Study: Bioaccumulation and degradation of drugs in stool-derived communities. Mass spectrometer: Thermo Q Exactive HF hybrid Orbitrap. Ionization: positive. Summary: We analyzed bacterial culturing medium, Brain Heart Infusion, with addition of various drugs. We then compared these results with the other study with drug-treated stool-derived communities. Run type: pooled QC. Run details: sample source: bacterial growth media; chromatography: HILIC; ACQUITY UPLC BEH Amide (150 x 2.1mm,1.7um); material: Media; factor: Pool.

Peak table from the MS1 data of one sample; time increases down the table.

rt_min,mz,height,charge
2.11,247.1290,7.3e5,-
2.12,407.2387,3.9e6,1
2.12,231.1165,2.4e6,-
2.12,503.1997,2.3e6,-
2.12,564.3508,2.0e6,1
2.12,443.2501,1.4e6,-
2.12,576.3496,1.3e6,-
2.12,256.2020,1.2e6,-
2.12,271.1649,1.1e6,-
2.12,335.0436,1.1e6,-
2.12,482.2979,6.2e5,-
2.12,385.2083,4.4e5,-
2.12,245.1287,4.2e5,-
2.12,215.0854,4.0e5,-
2.12,722.3973,3.8e5,-
2.12,110.0715,2.8e6,-
2.12,257.1007,1.6e6,-
2.12,562.3352,1.6e6,1
2.12,234.1115,1.3e6,-
2.12,673.3196,1.0e6,1
2.12,82.0535,9.2e5,-
2.12,207.1239,6.7e5,-
2.12,134.1176,6.0e5,-
2.12,249.1601,5.8e5,-
2.12,118.4514,4.1e5,-
2.13,238.1914,3.0e6,1
2.13,169.0971,2.7e6,-
2.13,329.2266,1.8e6,1
2.13,344.1817,1.6e6,-
2.13,649.3319,1.2e6,1
2.13,150.0776,1.1e6,-
2.13,287.1710,1.0e6,-
2.13,790.4132,9.9e5,1
2.13,282.1925,9.1e5,-
2.13,233.1032,8.9e5,-
2.13,386.2761,8.0e5,-
2.13,400.2917,7.8e5,-
2.13,196.1161,6.0e5,-
2.13,387.2601,5.8e5,-
2.13,69.7058,4.4e5,-
